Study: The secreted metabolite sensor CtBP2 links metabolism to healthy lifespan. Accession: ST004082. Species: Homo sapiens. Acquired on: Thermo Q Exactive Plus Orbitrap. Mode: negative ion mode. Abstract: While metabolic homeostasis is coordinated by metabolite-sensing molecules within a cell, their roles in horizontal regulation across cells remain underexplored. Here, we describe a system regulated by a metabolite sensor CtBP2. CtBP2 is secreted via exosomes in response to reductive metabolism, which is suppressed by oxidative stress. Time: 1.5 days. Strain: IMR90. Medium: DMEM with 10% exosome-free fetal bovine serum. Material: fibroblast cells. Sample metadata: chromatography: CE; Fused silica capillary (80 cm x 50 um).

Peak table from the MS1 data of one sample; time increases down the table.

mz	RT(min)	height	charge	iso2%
75.562	19.43	2.0e4	-	-
158.925	19.43	1.2e4	-	-
297.153	19.43	5.4e3	-	-
423.161	19.43	5.2e3	-	-
108.996	19.45	3.9e4	-	-
76.970	19.46	2.0e4	-	-
98.974	19.46	9.3e3	-	-
555.994	19.50	5.2e3	-	-
444.972	19.51	5.2e3	-	-
158.925	19.52	1.4e4	-	-
94.981	19.55	5.5e4	-	-
176.936	19.55	4.9e4	-	-
76.970	19.59	2.0e4	-	-
94.981	19.60	5.2e4	-	-
108.996	19.60	4.2e4	-	-
98.974	19.61	9.9e3	-	-
108.996	19.64	4.2e4	-	-
80.963	19.64	6.6e3	-	-
76.970	19.65	2.4e4	-	-
414.845	19.66	8.9e3	-	-
176.936	19.67	4.7e4	-	-
75.562	19.67	1.9e4	-	-
94.981	19.68	5.3e4	-	-
73.029	19.70	1.4e4	-	-
75.562	19.73	2.0e4	-	-
412.882	19.73	9.2e3	-	-
94.981	19.75	5.0e4	-	-
158.925	19.78	1.3e4	-	-
98.974	19.79	8.0e3	-	-
94.981	19.82	5.5e4	-	-
78.960	19.85	5.0e3	-	-
158.925	19.87	1.4e4	-	-
98.974	19.92	9.3e3	-	-
94.981	19.94	5.4e4	-	-
207.012	19.98	5.1e3	-	-
174.947	19.99	4.0e4	-	-
76.970	20.00	2.1e4	-	-
108.996	20.02	4.4e4	-	-
94.981	20.03	5.7e4	-	-
176.936	20.04	4.8e4	-	-
75.562	20.04	2.1e4	-	-
176.936	20.07	5.0e4	-	-
98.974	20.07	1.1e4	-	-
76.970	20.08	2.2e4	-	-
76.970	20.14	2.0e4	-	-
71.014	20.15	5.1e3	-	-
212.980	20.16	2.4e4	1	-
96.960	20.16	7.9e3	-	-
608.836	20.16	7.9e3	-	-
80.963	20.16	6.7e3	-	-
108.996	20.17	3.9e4	-	-
115.004	20.18	8.7e4	1	1
123.012	20.18	5.0e3	-	-
75.562	20.19	2.0e4	-	-
158.925	20.19	1.3e4	-	-
176.936	20.20	4.9e4	-	-
108.996	20.20	3.7e4	-	-
155.002	20.20	1.5e4	-	-
94.981	20.23	6.1e4	-	-
76.970	20.24	2.0e4	-	-
154.947	20.25	5.0e3	-	-
176.936	20.26	4.8e4	-	-
76.970	20.27	1.8e4	-	-
174.947	20.29	4.2e4	-	-
115.004	20.29	1.6e4	-	-
352.890	20.30	6.1e3	-	-
94.981	20.31	5.5e4	-	-
80.963	20.31	6.5e3	-	-
75.562	20.32	2.1e4	-	-
96.960	20.33	7.4e3	-	-
108.996	20.41	3.8e4	-	-
76.970	20.42	1.9e4	-	-
87.009	20.43	6.4e3	-	-
191.015	20.43	5.3e3	-	-
75.562	20.44	2.0e4	-	-
76.970	20.47	1.8e4	-	-
111.009	20.50	2.9e4	-	-
87.009	20.50	1.1e4	-	-
191.024	20.50	8.3e3	-	-
310.978	20.50	7.2e3	-	-
193.024	20.51	2.4e4	1	-
191.015	20.51	1.4e4	-	-
582.927	20.51	7.9e3	-	-
144.992	20.51	5.6e3	-	-
288.996	20.52	7.9e4	1	3
484.950	20.53	3.7e4	-	-
386.973	20.54	6.7e4	1	4
481.023	20.54	3.8e4	-	-
383.046	20.54	2.0e4	1	-
94.981	20.55	5.3e4	-	-
87.009	20.56	1.2e4	-	-
98.974	20.56	8.5e3	-	-
408.955	20.56	5.0e3	-	-
312.942	20.57	5.0e3	-	-
73.029	20.58	1.2e4	-	-
75.561	20.59	2.0e4	-	-
191.024	20.59	8.7e3	-	-
482.027	20.59	6.0e3	-	-
176.936	20.61	4.3e4	-	-
108.996	20.61	4.1e4	-	-
191.016	20.62	7.6e3	-	-
76.970	20.62	1.9e4	-	-
87.009	20.62	7.8e3	-	-
75.561	20.64	2.0e4	-	-
108.996	20.70	3.3e4	-	-
76.970	20.70	1.7e4	-	-
174.947	20.71	3.8e4	-	-
176.936	20.73	4.3e4	-	-
98.974	20.76	1.0e4	-	-
75.562	20.77	2.0e4	-	-
176.936	20.78	4.8e4	-	-
176.936	20.83	4.7e4	-	-
80.963	20.84	6.1e3	-	-
94.981	20.87	5.6e4	-	-
176.936	20.88	5.0e4	-	-
73.029	20.88	1.5e4	1	-
98.974	20.88	9.4e3	-	-
94.981	20.92	5.2e4	-	-
75.562	20.93	2.0e4	-	-
158.925	20.93	1.4e4	-	-
98.974	20.93	8.3e3	-	-
108.996	20.94	4.1e4	-	-
94.981	20.95	4.6e4	-	-
166.066	20.98	5.1e3	1	-
80.963	21.00	6.6e3	-	-
94.981	21.01	5.6e4	-	-
176.936	21.01	5.3e4	-	-
108.996	21.01	4.0e4	-	-
98.974	21.01	1.0e4	-	-
75.562	21.02	2.0e4	-	-
78.960	21.05	6.5e3	-	-
174.947	21.06	5.2e4	-	-
76.970	21.06	1.9e4	-	-
96.960	21.07	8.7e3	-	-
76.970	21.09	2.1e4	-	-
96.968	21.10	7.8e3	-	-
96.960	21.11	1.0e4	-	-
76.970	21.16	2.1e4	-	-
96.960	21.17	9.1e3	-	-
176.936	21.18	5.0e4	-	-
78.958	21.19	5.7e3	-	-
94.981	21.21	5.7e4	-	-
176.936	21.21	5.0e4	-	-
108.996	21.21	4.4e4	-	-
209.009	21.21	3.5e4	-	-
104.001	21.24	6.6e3	-	-
75.562	21.27	2.0e4	-	-
158.925	21.27	1.5e4	-	-
104.001	21.30	1.1e4	-	-
76.970	21.31	1.8e4	-	-
96.971	21.32	6.5e3	-	-
176.936	21.33	5.3e4	-	-
165.019	21.33	2.3e4	1	-
104.001	21.33	1.5e4	-	-
85.029	21.33	1.2e4	-	-
173.009	21.33	1.3e5	1	1
209.009	21.33	1.3e5	1	2
129.019	21.33	2.3e4	1	-
404.962	21.33	5.6e3	-	-
306.986	21.34	3.4e4	1	-
98.974	21.34	9.9e3	-	-
111.009	21.34	5.6e3	-	-
108.996	21.35	3.9e4	-	-
165.019	21.35	2.6e4	-	-
241.093	21.36	5.1e3	-	-
108.996	21.38	4.5e4	-	-
176.936	21.39	5.1e4	-	-
76.970	21.39	2.1e4	-	-
158.925	21.39	1.4e4	-	-
76.970	21.42	1.9e4	-	-
98.974	21.44	9.4e3	-	-
76.970	21.45	1.9e4	-	-
80.963	21.45	7.0e3	-	-
555.994	21.45	6.0e3	-	-
94.981	21.48	5.4e4	-	-
158.925	21.51	1.4e4	-	-
98.974	21.52	1.1e4	-	-
76.970	21.52	2.0e4	-	-
75.562	21.54	2.0e4	-	-
94.981	21.55	5.6e4	-	-
108.996	21.56	4.4e4	-	-
141.017	21.56	1.5e4	-	-
94.981	21.68	5.7e4	-	-
108.996	21.68	4.6e4	-	-
288.996	21.69	1.0e4	1	-
192.023	21.69	8.4e3	1	-
158.925	21.71	1.3e4	-	-
191.020	21.71	1.1e5	-	-
176.936	21.71	5.0e4	-	-
386.973	21.71	1.5e4	1	-
555.994	21.71	5.7e3	-	-
75.562	21.74	2.1e4	-	-
73.029	21.74	1.3e4	-	-
510.859	21.74	8.0e3	-	-
166.066	21.74	5.9e3	-	-
484.950	21.74	5.6e3	-	-
105.989	21.74	5.6e3	-	-
108.996	21.75	4.2e4	-	-
96.971	21.75	6.5e3	-	-
80.963	21.81	6.1e3	-	-
